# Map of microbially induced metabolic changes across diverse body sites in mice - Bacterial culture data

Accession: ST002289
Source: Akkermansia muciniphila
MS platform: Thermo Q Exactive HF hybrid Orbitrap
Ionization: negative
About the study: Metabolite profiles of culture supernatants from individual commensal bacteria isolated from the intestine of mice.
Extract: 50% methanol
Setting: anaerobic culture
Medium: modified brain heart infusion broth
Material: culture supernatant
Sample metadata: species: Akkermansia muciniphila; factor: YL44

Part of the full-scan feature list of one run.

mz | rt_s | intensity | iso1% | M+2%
468.894 | 418 | 1.6e5 | 7 | 8
124.007 | 420 | 5.7e5 | 2 | 3
191.994 | 420 | 1.5e5 | 3 | 4
271.069 | 422 | 1.7e6 | 13 | 1
203.082 | 422 | 1.0e6 | 11 | 1
339.056 | 422 | 7.7e5 | 15 | 2
407.043 | 422 | 2.7e5 | 15 | -
287.042 | 422 | 2.3e5 | 11 | 8
210.087 | 422 | 1.6e5 | 8 | -
355.030 | 422 | 1.5e5 | 15 | 5
475.030 | 422 | 1.4e5 | 20 | -
57.975 | 424 | 1.6e5 | - | -
326.902 | 424 | 1.4e5 | - | -
207.088 | 426 | 2.8e5 | 9 | -
148.043 | 427 | 1.8e6 | 5 | 4
216.030 | 427 | 1.7e6 | 6 | 4
252.145 | 427 | 5.5e5 | 11 | -
284.017 | 427 | 3.8e5 | 6 | 4
352.004 | 427 | 1.8e5 | 7 | 4
298.150 | 427 | 1.7e5 | 12 | -
398.090 | 430 | 2.5e5 | 5 | -
258.914 | 430 | 1.7e5 | - | -
190.927 | 434 | 8.4e5 | - | -
155.873 | 434 | 6.4e5 | 1 | 39
178.880 | 434 | 2.1e5 | - | -
247.808 | 434 | 1.3e5 | - | -
215.066 | 435 | 9.0e5 | 8 | 1
283.053 | 435 | 2.4e5 | 9 | -
499.202 | 437 | 1.5e5 | 23 | -
243.061 | 438 | 3.7e5 | 9 | 1
146.938 | 439 | 5.0e5 | 2 | 1
286.176 | 440 | 2.5e5 | 12 | -
231.134 | 442 | 2.4e5 | 11 | -
235.108 | 443 | 3.1e5 | 12 | -
262.001 | 443 | 2.1e5 | 5 | 6
331.106 | 443 | 1.4e5 | - | -
184.058 | 444 | 4.5e5 | 5 | -
180.066 | 445 | 1.4e6 | 1 | -
248.053 | 445 | 1.3e6 | 11 | 1
116.071 | 445 | 1.1e6 | 5 | -
316.040 | 445 | 2.9e5 | 11 | -
387.113 | 445 | 2.6e5 | 13 | 3
264.027 | 445 | 2.1e5 | 10 | 7
181.069 | 445 | 1.4e5 | 5 | -
252.145 | 449 | 4.2e5 | 12 | -
298.150 | 449 | 3.0e5 | 11 | -
162.076 | 449 | 2.2e5 | 5 | -
305.016 | 453 | 5.3e5 | 8 | -
330.202 | 453 | 2.6e5 | 16 | -
91.003 | 453 | 4.8e5 | - | -
330.103 | 454 | 1.5e6 | 10 | 6
328.044 | 455 | 1.3e5 | 10 | -
248.959 | 458 | 4.5e5 | 3 | 2
316.946 | 458 | 2.1e5 | 5 | 2
560.273 | 459 | 3.6e5 | 26 | 4
187.108 | 463 | 2.0e6 | 8 | 1
255.095 | 463 | 3.5e5 | 8 | -
291.145 | 465 | 1.4e5 | 16 | -
221.092 | 465 | 4.3e5 | 11 | -
217.118 | 466 | 1.1e6 | 9 | 1
231.134 | 466 | 9.0e5 | 11 | 1
273.155 | 466 | 6.2e5 | 12 | -
319.161 | 466 | 3.3e5 | 12 | -
244.129 | 466 | 2.5e5 | 9 | -
285.105 | 466 | 1.4e5 | 10 | -
489.233 | 468 | 1.6e5 | 23 | -
251.102 | 468 | 1.3e5 | 13 | -
344.181 | 470 | 1.9e5 | 13 | -
187.108 | 471 | 3.2e6 | 9 | -
473.205 | 471 | 7.5e5 | 16 | 5
219.080 | 471 | 6.5e5 | 8 | 4
255.095 | 471 | 3.4e5 | 9 | -
316.186 | 471 | 2.5e5 | 16 | -
259.128 | 474 | 5.2e5 | 11 | -
91.003 | 474 | 4.5e5 | - | -
256.093 | 476 | 3.6e5 | 10 | -
132.867 | 477 | 1.7e5 | - | -
258.144 | 477 | 1.6e5 | 11 | -
302.171 | 477 | 1.5e5 | 16 | -
91.003 | 478 | 4.4e5 | - | -
251.102 | 478 | 2.1e5 | 12 | -
173.092 | 480 | 1.8e6 | 7 | -
332.181 | 480 | 3.4e5 | 14 | -
241.079 | 480 | 2.4e5 | 9 | 3
244.129 | 481 | 1.3e5 | - | -
118.050 | 482 | 3.5e6 | 4 | 1
217.118 | 482 | 2.2e6 | - | -
186.037 | 482 | 7.4e5 | 5 | 1
460.165 | 482 | 6.9e5 | 17 | -
301.150 | 482 | 3.6e5 | 11 | -
455.100 | 482 | 2.9e5 | 13 | -
288.155 | 482 | 2.4e5 | 11 | -
330.165 | 482 | 2.1e5 | 15 | -
205.064 | 482 | 2.0e5 | - | -
728.342 | 482 | 1.9e5 | 34 | 7
74.024 | 482 | 1.5e5 | - | -
387.112 | 483 | 6.0e6 | 14 | 2
259.128 | 483 | 2.0e6 | 11 | 1
203.103 | 483 | 7.7e5 | 8 | -
650.385 | 483 | 6.3e5 | 31 | 5
88.040 | 483 | 1.8e5 | - | -
218.122 | 484 | 2.1e5 | 4 | -
285.105 | 484 | 1.8e5 | 9 | -
235.075 | 485 | 2.5e5 | 8 | 4
185.092 | 486 | 2.2e5 | - | -
342.165 | 486 | 2.2e5 | 15 | -
245.113 | 486 | 9.1e5 | 10 | 1
173.092 | 486 | 7.2e5 | 6 | -
318.165 | 486 | 5.6e5 | 14 | -
316.150 | 486 | 1.6e5 | 12 | -
369.212 | 486 | 1.4e5 | 15 | -
666.344 | 486 | 1.4e5 | 33 | 5
506.234 | 487 | 6.9e5 | - | -
91.003 | 487 | 4.2e5 | - | -
288.155 | 487 | 2.4e5 | 11 | -
583.307 | 487 | 1.6e5 | - | -
88.040 | 488 | 2.5e5 | - | -
576.232 | 488 | 2.3e5 | - | -
130.062 | 488 | 1.9e5 | - | -
258.144 | 489 | 1.4e6 | 12 | 1
682.375 | 489 | 2.6e5 | 33 | -
244.129 | 489 | 1.6e6 | 11 | 1
274.139 | 490 | 2.1e5 | 11 | -
104.035 | 491 | 3.8e6 | 3 | 1
172.022 | 491 | 5.5e5 | 4 | -
231.059 | 491 | 4.9e5 | - | -
74.024 | 491 | 1.9e5 | - | -
131.046 | 492 | 1.5e6 | 4 | -
245.113 | 492 | 5.9e5 | 10 | -
231.097 | 492 | 2.2e5 | 10 | -
342.165 | 492 | 1.5e5 | - | -
199.033 | 492 | 1.5e5 | 5 | -
113.035 | 492 | 1.4e5 | - | -
159.077 | 492 | 1.2e6 | 7 | 1
304.150 | 492 | 3.2e5 | 12 | -
196.072 | 492 | 1.5e5 | - | -
315.166 | 492 | 1.5e5 | 12 | -
203.103 | 493 | 1.1e6 | 8 | -
426.234 | 493 | 3.8e5 | 20 | -
215.103 | 493 | 1.8e5 | - | -
301.150 | 494 | 6.3e5 | 14 | -
288.155 | 494 | 2.1e5 | 11 | -
574.333 | 495 | 3.1e5 | 31 | 3
308.124 | 495 | 1.5e5 | - | -
672.334 | 495 | 2.2e5 | 32 | 6
655.255 | 495 | 1.4e5 | 27 | -
260.124 | 497 | 8.3e5 | 10 | -
442.229 | 497 | 2.5e5 | 21 | -
230.113 | 497 | 2.3e5 | - | -
244.129 | 497 | 2.1e5 | 9 | -
626.295 | 498 | 4.0e5 | 28 | -
164.038 | 498 | 1.7e5 | - | -
189.087 | 499 | 1.9e6 | 7 | -
146.045 | 499 | 1.1e7 | 5 | 1
128.035 | 499 | 8.1e5 | 5 | -
102.056 | 499 | 5.1e5 | - | -
243.097 | 499 | 4.4e5 | - | -
231.930 | 499 | 3.6e5 | 4 | 2
214.032 | 499 | 3.2e5 | - | -
558.275 | 499 | 3.1e5 | 24 | -
374.155 | 499 | 1.8e5 | 15 | -
344.038 | 499 | 1.6e5 | - | -
168.027 | 499 | 1.3e5 | - | -
145.061 | 500 | 1.1e6 | 5 | -
219.097 | 500 | 9.2e5 | - | -
517.213 | 500 | 1.9e5 | 19 | -
543.276 | 500 | 1.3e5 | 24 | -
345.176 | 501 | 6.8e5 | 15 | -
201.087 | 501 | 1.8e5 | - | -
580.307 | 502 | 3.6e5 | - | -
265.093 | 502 | 2.8e5 | - | -
387.187 | 502 | 2.5e5 | 17 | -
217.082 | 503 | 6.6e5 | 8 | -
190.928 | 503 | 6.2e5 | 3 | 8
146.938 | 503 | 4.4e5 | 2 | -
160.841 | 503 | 3.9e5 | 2 | 101
170.870 | 503 | 1.4e5 | - | -
175.072 | 504 | 8.4e5 | 6 | -
267.145 | 504 | 7.6e5 | 13 | -
499.250 | 504 | 1.7e5 | 20 | -
214.048 | 504 | 2.8e5 | - | -
242.113 | 504 | 2.2e5 | - | -
205.082 | 505 | 4.5e5 | 5 | -
247.092 | 505 | 1.7e5 | 8 | -
359.155 | 506 | 3.1e5 | 13 | -
256.129 | 507 | 8.8e5 | 12 | -
228.098 | 507 | 5.8e5 | 9 | -
171.946 | 507 | 2.2e5 | - | -
366.213 | 507 | 1.6e5 | 20 | -
364.197 | 507 | 2.6e6 | 19 | -
216.098 | 507 | 4.3e5 | - | -
202.082 | 507 | 1.7e5 | 6 | -
227.114 | 508 | 4.6e5 | 8 | -
233.077 | 508 | 2.4e5 | 7 | -
161.056 | 508 | 1.6e5 | - | -
267.145 | 509 | 1.1e6 | 12 | -
118.924 | 509 | 1.5e5 | - | -
191.066 | 510 | 2.0e5 | - | -
275.087 | 510 | 1.8e5 | - | -
253.129 | 510 | 1.6e5 | - | -
317.145 | 510 | 8.1e5 | 13 | -
286.187 | 510 | 4.1e5 | 12 | -
292.165 | 510 | 1.8e5 | - | -
258.181 | 511 | 1.1e6 | 13 | -
132.030 | 511 | 1.0e6 | 4 | -
232.093 | 511 | 2.9e5 | 7 | -
303.129 | 511 | 2.8e5 | - | -
302.099 | 511 | 2.8e5 | - | -
524.245 | 512 | 2.1e5 | - | -
523.322 | 512 | 2.0e5 | 13 | -
474.182 | 512 | 2.0e5 | 19 | -
171.006 | 513 | 1.1e6 | 3 | 1
334.124 | 513 | 2.3e5 | - | -
354.177 | 513 | 2.2e5 | 14 | 3
274.103 | 513 | 2.2e5 | - | -
134.894 | 513 | 1.4e5 | - | -
154.061 | 514 | 2.4e6 | 7 | 1
444.226 | 514 | 5.2e5 | 20 | -
395.203 | 514 | 3.7e5 | 17 | -
253.129 | 514 | 2.8e5 | - | -
190.928 | 514 | 2.0e5 | - | -
173.103 | 515 | 1.8e7 | 6 | -
131.082 | 515 | 1.4e6 | 5 | -
91.003 | 515 | 4.6e5 | - | -
241.091 | 515 | 4.1e5 | - | -
174.101 | 515 | 2.4e5 | - | -
272.171 | 515 | 2.0e5 | - | -
158.938 | 515 | 1.9e5 | - | -
219.109 | 515 | 1.8e5 | - | -
156.077 | 515 | 1.7e5 | - | -
483.291 | 516 | 4.6e5 | - | -
202.928 | 516 | 4.4e5 | 3 | -
244.165 | 516 | 1.6e6 | 12 | -
319.124 | 516 | 4.1e5 | - | -
387.223 | 516 | 2.4e5 | 15 | -
261.071 | 516 | 1.3e5 | - | -
145.098 | 517 | 5.3e6 | 6 | -
251.114 | 517 | 3.1e5 | - | -
255.109 | 517 | 2.3e5 | 8 | -
345.213 | 517 | 2.2e5 | 14 | -
119.034 | 517 | 2.1e5 | 3 | -
225.098 | 518 | 1.1e6 | 10 | -
331.197 | 518 | 2.2e5 | 13 | -
300.040 | 518 | 1.7e5 | 11 | -
264.145 | 518 | 1.6e5 | - | -
244.140 | 519 | 2.1e5 | - | -
242.150 | 519 | 1.8e5 | - | -
384.223 | 519 | 2.9e5 | 19 | -
216.134 | 520 | 4.6e5 | 10 | -
241.093 | 520 | 3.1e5 | - | -
246.145 | 521 | 3.4e5 | 9 | -
307.150 | 521 | 1.4e5 | 13 | -
100.933 | 522 | 2.6e6 | - | -
115.920 | 522 | 2.3e6 | - | -
158.978 | 522 | 2.1e6 | 3 | 14
144.923 | 522 | 1.3e6 | 1 | 3
99.925 | 522 | 4.1e5 | - | -
101.933 | 522 | 2.7e5 | 5 | -
116.920 | 522 | 2.7e5 | 5 | -
159.979 | 522 | 2.5e5 | 12 | -
130.983 | 522 | 2.4e5 | 12 | 12
173.925 | 522 | 2.2e5 | - | -
202.119 | 522 | 2.2e5 | - | -
145.923 | 522 | 1.4e5 | 8 | -
98.939 | 522 | 1.3e5 | 2 | -
232.129 | 522 | 2.1e5 | 8 | -
274.139 | 523 | 3.3e5 | - | -
78.959 | 523 | 2.6e5 | - | -
96.969 | 525 | 1.2e7 | 0 | 1
78.959 | 525 | 4.4e6 | - | -
231.930 | 525 | 1.7e6 | 4 | 3
194.945 | 525 | 1.1e6 | - | -
176.935 | 525 | 5.1e5 | - | -
91.003 | 525 | 4.9e5 | - | -
187.941 | 525 | 3.9e5 | 3 | -
164.956 | 525 | 2.4e5 | - | -
232.931 | 525 | 1.8e5 | 14 | -
178.883 | 525 | 1.5e5 | - | -
196.894 | 526 | 2.2e6 | - | -
197.894 | 526 | 2.5e5 | 11 | 2
119.034 | 526 | 2.3e5 | - | -
133.014 | 526 | 2.2e5 | 4 | -
191.019 | 526 | 1.7e5 | 6 | -
126.904 | 527 | 5.1e5 | - | -
226.926 | 527 | 3.1e5 | 2 | -
174.955 | 527 | 3.3e6 | 3 | 1
179.055 | 527 | 4.0e5 | 5 | 1
146.960 | 528 | 1.3e5 | - | -
116.928 | 529 | 8.0e5 | - | -
171.946 | 536 | 1.5e5 | 3 | 3
91.003 | 539 | 5.1e5 | - | -
100.933 | 542 | 3.3e6 | - | -
116.920 | 545 | 3.4e5 | 7 | -
113.926 | 545 | 1.6e5 | - | -
115.920 | 545 | 3.0e6 | - | -
101.933 | 545 | 3.6e5 | 6 | -
98.939 | 554 | 1.8e5 | - | -
118.924 | 557 | 1.5e5 | - | -
157.900 | 557 | 1.3e5 | - | -
144.923 | 558 | 2.0e6 | 1 | 1
99.925 | 558 | 6.0e5 | 10 | 1
145.923 | 558 | 2.3e5 | 9 | -
91.003 | 564 | 5.7e5 | - | -
96.960 | 655 | 1.6e5 | - | -
